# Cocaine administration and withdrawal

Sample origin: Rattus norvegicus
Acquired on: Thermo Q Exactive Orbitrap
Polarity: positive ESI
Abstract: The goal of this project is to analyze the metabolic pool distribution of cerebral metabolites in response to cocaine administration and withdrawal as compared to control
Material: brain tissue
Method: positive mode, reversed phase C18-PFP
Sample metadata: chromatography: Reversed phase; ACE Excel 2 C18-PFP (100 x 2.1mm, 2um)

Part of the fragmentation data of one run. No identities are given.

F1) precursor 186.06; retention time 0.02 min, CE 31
      Product m/z    norm. int. [%]
-----------------------------------
            77.12                 7
            95.12                11
           104.14                11
           110.09                30
           111.09                 4
           120.10                14
           123.24                15
           139.17                12
           140.14                 5
           142.89                20
           149.22                 5
           151.21                 8
           157.16                12
           158.21                 4
           167.06                60
           168.27                31
           169.06                77
           170.06               100

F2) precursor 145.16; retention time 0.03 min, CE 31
      Product m/z    norm. int. [%]
-----------------------------------
            85.13                76
            86.11                 5
            98.16                 3
            99.09                20
           101.90                 5
           103.18                 5
           127.02               100

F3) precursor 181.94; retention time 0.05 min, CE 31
      Product m/z    norm. int. [%]
-----------------------------------
           123.12                 3
           133.11                48
           134.15               100
           135.11                42
           136.19                 7
           153.15                 3
           154.14                 5
           161.01                 3
           162.00                 4
           163.07                13
           163.99                24
           165.01                 2

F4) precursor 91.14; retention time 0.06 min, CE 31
      Product m/z    norm. int. [%]
-----------------------------------
            63.21                 2
            73.13               100
            91.08                 3

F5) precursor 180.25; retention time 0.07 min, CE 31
      Product m/z    norm. int. [%]
-----------------------------------
           132.14                 3
           133.17                61
           134.13               100
           135.18                23
           138.12                 3
           145.07                 2
           151.06                 4
           152.06                12
           153.17                 3
           161.24                10
           162.05                34
           163.10                80

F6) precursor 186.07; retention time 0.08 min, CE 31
      Product m/z    norm. int. [%]
-----------------------------------
            77.06                 7
            95.14                11
           104.13                10
           110.12                25
           111.21                 4
           119.99                13
           123.14                16
           139.17                13
           140.17                 4
           142.94                21
           149.17                 4
           151.11                 8
           157.17                10
           158.20                 4
           167.11                50
           168.26                28
           169.03                69
           170.08               100

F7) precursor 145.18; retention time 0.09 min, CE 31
      Product m/z    norm. int. [%]
-----------------------------------
            85.16                79
            86.18                 5
            98.18                 4
            99.11                19
           102.06                 5
           103.13                 5
           127.04               100

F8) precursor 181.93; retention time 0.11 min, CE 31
      Product m/z    norm. int. [%]
-----------------------------------
           123.12                 2
           133.16                49
           134.11               100
           135.11                46
           136.20                 5
           139.08                 2
           153.11                 4
           154.18                 5
           161.12                 2
           162.00                 2
           163.15                13
           164.01                25
           165.07                 3

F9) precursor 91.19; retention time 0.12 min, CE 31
      Product m/z    norm. int. [%]
-----------------------------------
            73.06               100

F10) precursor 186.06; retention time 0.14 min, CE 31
      Product m/z    norm. int. [%]
-----------------------------------
            77.17                 7
            95.13                10
           104.08                10
           110.12                25
           111.16                 5
           120.07                14
           123.15                15
           138.05                 4
           139.10                 9
           142.99                16
           149.14                 4
           151.21                 7
           157.07                11
           158.20                 5
           167.07                50
           168.24                26
           169.04                58
           170.01               100

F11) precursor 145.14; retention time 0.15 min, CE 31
      Product m/z    norm. int. [%]
-----------------------------------
            85.12                82
            86.11                 5
            98.11                 3
            99.10                21
           102.07                 5
           103.13                 6
           127.01               100

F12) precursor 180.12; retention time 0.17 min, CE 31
      Product m/z    norm. int. [%]
-----------------------------------
           105.08                 3
           123.17                 4
           132.31                 8
           133.15                59
           134.15                79
           135.19                21
           137.17                 2
           138.13                 4
           145.19                 5
           146.89                 3
           148.03                 2
           150.32                 3
           151.05                15
           152.17                18
           153.17                 3
           161.14                17
           162.11                49
           163.06               100

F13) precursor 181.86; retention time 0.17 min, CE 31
      Product m/z    norm. int. [%]
-----------------------------------
           123.14                 2
           133.14                46
           134.14               100
           135.11                40
           136.13                 6
           153.19                 3
           154.15                 5
           161.96                 4
           163.09                13
           164.01                24

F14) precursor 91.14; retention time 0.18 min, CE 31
      Product m/z    norm. int. [%]
-----------------------------------
            61.26                 2
            72.15                 4
            73.10               100
            75.18                 2

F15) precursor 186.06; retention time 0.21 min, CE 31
      Product m/z    norm. int. [%]
-----------------------------------
            77.17                 7
            95.02                11
           104.16                10
           110.12                23
           111.17                 3
           120.10                12
           123.20                13
           139.10                 9
           140.16                 4
           143.03                19
           149.17                 3
           151.15                 8
           157.10                10
           158.11                 4
           167.07                44
           168.34                29
           169.05                51
           170.03               100

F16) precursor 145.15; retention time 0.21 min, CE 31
      Product m/z    norm. int. [%]
-----------------------------------
            85.14                88
            86.11                 6
            98.22                 5
            99.09                22
           101.98                 5
           103.23                 6
           126.23                 7
           127.08               100

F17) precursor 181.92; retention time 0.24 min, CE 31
      Product m/z    norm. int. [%]
-----------------------------------
           133.15                47
           134.13               100
           135.14                45
           136.19                 5
           153.05                 3
           154.04                 5
           162.13                 3
           163.23                16
           164.04                20
           165.00                 3

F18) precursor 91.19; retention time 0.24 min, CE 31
      Product m/z    norm. int. [%]
-----------------------------------
            72.60                 4
            73.20               100

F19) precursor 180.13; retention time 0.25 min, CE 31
      Product m/z    norm. int. [%]
-----------------------------------
           105.05                 3
           121.27                 4
           123.17                 3
           132.11                 7
           133.07                65
           134.13                93
           135.18                21
           137.20                 4
           138.18                 3
           145.08                 4
           146.98                 3
           148.00                 3
           151.03                11
           152.12                20
           153.15                 3
           161.23                16
           162.06                47
           163.15               100

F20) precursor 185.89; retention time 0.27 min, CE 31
      Product m/z    norm. int. [%]
-----------------------------------
            77.07                 7
            95.07                10
           104.18                 9
           110.20                30
           111.19                 5
           120.11                16
           123.23                13
           139.13                18
           140.18                 6
           142.92                21
           149.13                 5
           151.09                 8
           153.05                 5
           157.12                15
           167.08                69
           168.28                31
           169.15                50
           170.01               100

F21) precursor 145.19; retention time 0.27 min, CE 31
      Product m/z    norm. int. [%]
-----------------------------------
            85.10                74
            86.13                 5
            98.17                 3
            99.10                20
           101.99                 5
           103.19                 6
           127.03               100
           128.15                 2

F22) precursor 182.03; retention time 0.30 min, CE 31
      Product m/z    norm. int. [%]
-----------------------------------
           105.05                 6
           133.11                45
           134.13               100
           135.11                40
           136.16                 7
           137.08                 2
           153.09                 3
           154.14                 5
           161.04                 2
           162.02                 4
           163.19                12
           163.98                22
           165.04                 4

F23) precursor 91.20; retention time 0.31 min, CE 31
      Product m/z    norm. int. [%]
-----------------------------------
            73.14               100

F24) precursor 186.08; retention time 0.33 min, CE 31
      Product m/z    norm. int. [%]
-----------------------------------
            77.07                 7
            95.02                10
           104.13                11
           110.09                30
           120.04                14
           123.16                15
           138.12                 4
           139.10                10
           140.16                 5
           142.93                18
           150.57                 5
           151.25                 8
           157.08                10
           158.15                 4
           167.10                56
           168.25                27
           169.05                67
           170.09               100

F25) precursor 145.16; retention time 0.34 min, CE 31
      Product m/z    norm. int. [%]
-----------------------------------
            85.12                83
            86.22                 5
            98.10                 3
            99.08                22
           101.98                 5
           103.17                 5
           126.02                 4
           127.06               100

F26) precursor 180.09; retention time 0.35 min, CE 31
      Product m/z    norm. int. [%]
-----------------------------------
           105.18                 4
           123.14                 3
           132.09                 6
           133.11                58
           134.14                60
           135.18                17
           137.18                 4
           138.10                 3
           145.01                 6
           146.96                 5
           150.10                 3
           151.03                17
           152.11                19
           153.15                 4
           161.07                16
           162.00                48
           163.12               100
           164.33                 3

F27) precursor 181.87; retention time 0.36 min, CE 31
      Product m/z    norm. int. [%]
-----------------------------------
           123.19                 2
           133.17                46
           134.16               100
           135.17                40
           136.08                 6
           140.22                 2
           153.17                 3
           154.14                 5
           160.96                 2
           162.06                 4
           163.26                17
           164.05                22
           165.00                 3

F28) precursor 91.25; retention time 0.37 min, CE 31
      Product m/z    norm. int. [%]
-----------------------------------
            73.15               100

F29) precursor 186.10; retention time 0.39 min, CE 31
      Product m/z    norm. int. [%]
-----------------------------------
            77.15                 8
            95.13                11
           104.14                12
           110.13                23
           120.12                15
           123.16                19
           138.18                 4
           139.14                 8
           140.16                 4
           142.32                 4
           143.02                18
           149.20                 4
           151.01                12
           157.09                10
           167.09                50
           168.46                44
           169.15                73
           170.00               100

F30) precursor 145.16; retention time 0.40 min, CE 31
      Product m/z    norm. int. [%]
-----------------------------------
            85.14                79
            86.20                 6
            98.24                 4
            99.09                19
           102.10                 5
           103.16                 4
           127.06               100

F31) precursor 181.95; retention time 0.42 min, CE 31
      Product m/z    norm. int. [%]
-----------------------------------
           105.08                 4
           123.21                 2
           133.15                54
           134.14               100
           135.12                46
           136.15                 6
           139.19                 2
           140.05                 3
           153.07                 4
           154.13                 6
           160.95                 2
           162.00                 4
           163.20                14
           163.98                28
           165.10                 4

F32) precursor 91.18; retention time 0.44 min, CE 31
      Product m/z    norm. int. [%]
-----------------------------------
            73.18               100

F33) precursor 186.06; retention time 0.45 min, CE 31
      Product m/z    norm. int. [%]
-----------------------------------
            77.13                 7
            95.11                 8
           104.13                 8
           110.19                17
           111.17                 2
           120.06                12
           123.13                14
           139.11                 9
           140.19                 3
           142.91                19
           149.20                 4
           151.12                 9
           157.07                 7
           158.14                 3
           167.07                33
           168.29                23
           169.01                57
           170.00               100

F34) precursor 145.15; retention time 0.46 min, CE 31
      Product m/z    norm. int. [%]
-----------------------------------
            85.14                92
            86.19                 6
            98.17                 4
            99.11                23
           101.96                 6
           103.16                 7
           126.25                 7
           127.07               100

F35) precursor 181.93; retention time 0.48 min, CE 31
      Product m/z    norm. int. [%]
-----------------------------------
           123.19                 3
           133.15                54
           134.13               100
           135.12                40
           136.16                 4
           138.25                 2
           139.11                 3
           153.04                 2
           154.14                 5
           162.00                 2
           163.22                16
           163.99                37
           165.07                 3

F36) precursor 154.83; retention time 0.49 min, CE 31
      Product m/z    norm. int. [%]
-----------------------------------
            81.17                 5
            93.13                28
            95.11                17
            97.22                 5
            99.18                 5
           107.99                 6
           109.14                43
           110.23                12
           111.19                 8
           113.17                12
           121.36                 5
           122.05                21
           123.14                 5
           126.13                 7
           127.16                12
           135.98                86
           137.07               100
           145.71                 5

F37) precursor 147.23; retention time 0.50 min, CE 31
      Product m/z    norm. int. [%]
-----------------------------------
            58.14                 3
            72.15                54
            73.24                 4
            75.16                26
           112.14                12
           129.14               100
           130.12                13

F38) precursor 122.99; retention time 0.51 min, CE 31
      Product m/z    norm. int. [%]
-----------------------------------
            57.15                15
            67.16                10
            79.05                39
            80.23                 6
            81.16               100
            94.06                 7
            95.14                49
            96.20                 2
           100.31                 8
           105.04                19
           113.16                 2
           114.77                11
           123.08                 5

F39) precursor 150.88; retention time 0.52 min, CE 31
      Product m/z    norm. int. [%]
-----------------------------------
            93.20                 2
           107.09                24
           109.14                 6
           123.11                 9
           132.89               100

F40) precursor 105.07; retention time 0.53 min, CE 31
      Product m/z    norm. int. [%]
-----------------------------------
            87.05               100

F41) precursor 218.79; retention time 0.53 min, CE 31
      Product m/z    norm. int. [%]
-----------------------------------
           200.97               100
           218.87                 5

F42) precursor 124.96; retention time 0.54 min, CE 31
      Product m/z    norm. int. [%]
-----------------------------------
            68.19                 7
            69.17                 5
            81.11                19
            82.18                 9
            83.09                 5
            84.97                20
            91.22                 4
            96.11                 6
            97.36                28
            98.30                 5
            99.31                 4
           101.64                24
           103.32                 7
           106.89                23
           108.07                 6
           109.18                 3
           115.22               100
           116.30                 6

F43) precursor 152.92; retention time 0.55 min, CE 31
      Product m/z    norm. int. [%]
-----------------------------------
            84.24                 4
            93.21                 3
            95.10                 5
           107.15                 7
           108.15                 9
           109.12                 8
           110.24                 2
           121.04                60
           124.05                 5
           125.18                 7
           129.12                 2
           134.21                10
           135.03                30
           136.11                 5
           143.69               100

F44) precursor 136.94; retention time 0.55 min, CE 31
      Product m/z    norm. int. [%]
-----------------------------------
            81.18                 3
            90.14                 2
            91.19                 4
            93.15                 8
            95.12                10
           108.09                19
           109.21                 8
           115.95                 2
           116.99                 6
           117.99               100
           119.01                33
           120.04                 3
           124.22                 4

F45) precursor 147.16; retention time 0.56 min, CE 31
      Product m/z    norm. int. [%]
-----------------------------------
           129.30                10
           130.12               100

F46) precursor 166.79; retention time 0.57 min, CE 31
      Product m/z    norm. int. [%]
-----------------------------------
            60.24                 8
           105.11                 5
           107.20                 7
           112.17                 4
           120.15                41
           121.13                30
           122.18                 7
           123.08                23
           124.05                 4
           125.18                 9
           135.10                 7
           136.70                36
           138.21                18
           139.07                22
           140.47                 4
           148.05                30
           149.10               100
           157.81                41

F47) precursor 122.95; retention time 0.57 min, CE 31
      Product m/z    norm. int. [%]
-----------------------------------
            57.18                11
            67.15                17
            79.06                19
            81.11               100
            93.20                 3
            95.18                34
            96.22                 5
            97.18                 3
           101.21                 3
           104.05                 6
           105.02                10
           114.62                11
           116.43                 2
           119.14                 6
           122.98                17

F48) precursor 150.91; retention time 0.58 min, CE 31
      Product m/z    norm. int. [%]
-----------------------------------
            93.17                 9
           107.11                89
           109.20                19
           122.20                 2
           123.18                28
           127.15                 8
           132.14                18
           133.00               100
           134.03                 3

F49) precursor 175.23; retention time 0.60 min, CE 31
      Product m/z    norm. int. [%]
-----------------------------------
            60.14                52
            70.21                 8
           112.13                 5
           114.17                 4
           115.17                 3
           116.12                56
           117.18                 3
           130.10                33
           131.16                 2
           140.05                 3
           157.17                82
           158.12               100
           159.20                 6

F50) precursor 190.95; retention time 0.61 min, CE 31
      Product m/z    norm. int. [%]
-----------------------------------
           122.94               100

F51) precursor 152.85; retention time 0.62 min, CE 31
      Product m/z    norm. int. [%]
-----------------------------------
            77.22                 8
            80.97                 5
            84.99                 5
            94.27                 3
            95.05                 4
            96.25                 8
            98.24                 9
           104.34                12
           107.35                 6
           108.08                12
           121.01               100
           122.35                 6
           124.26                19
           125.35                 6
           134.17                11
           135.09                18
           136.21                18
           137.12                11

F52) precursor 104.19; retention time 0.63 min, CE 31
      Product m/z    norm. int. [%]
-----------------------------------
            60.11               100
            61.04                 4
           104.19                39

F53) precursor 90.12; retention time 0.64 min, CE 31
      Product m/z    norm. int. [%]
-----------------------------------
            61.95                 4
            72.12               100

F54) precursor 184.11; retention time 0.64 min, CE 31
      Product m/z    norm. int. [%]
-----------------------------------
            60.15                13
            71.19                 2
            86.14               100
            87.20                 4
           124.99                27
           166.13                 3

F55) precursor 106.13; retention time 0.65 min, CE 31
      Product m/z    norm. int. [%]
-----------------------------------
            60.09               100
            88.10                23

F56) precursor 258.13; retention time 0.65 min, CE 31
      Product m/z    norm. int. [%]
-----------------------------------
           104.12               100

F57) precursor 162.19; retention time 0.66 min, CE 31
      Product m/z    norm. int. [%]
-----------------------------------
            60.12               100
            61.09                 5
            85.17                 7
           102.23                37
           103.05                95
           104.12                 4

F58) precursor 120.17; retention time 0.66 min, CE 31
      Product m/z    norm. int. [%]
-----------------------------------
            74.10                93
           102.06               100

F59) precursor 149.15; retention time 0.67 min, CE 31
      Product m/z    norm. int. [%]
-----------------------------------
           102.07                19
           103.15                 2
           130.05               100
           131.09                14

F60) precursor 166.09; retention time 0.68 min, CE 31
      Product m/z    norm. int. [%]
-----------------------------------
            56.12                 6
            74.12                33
            75.10               100
           102.16                 4
           120.02                 3
           131.13                 6
           147.93                 6
           149.05                72
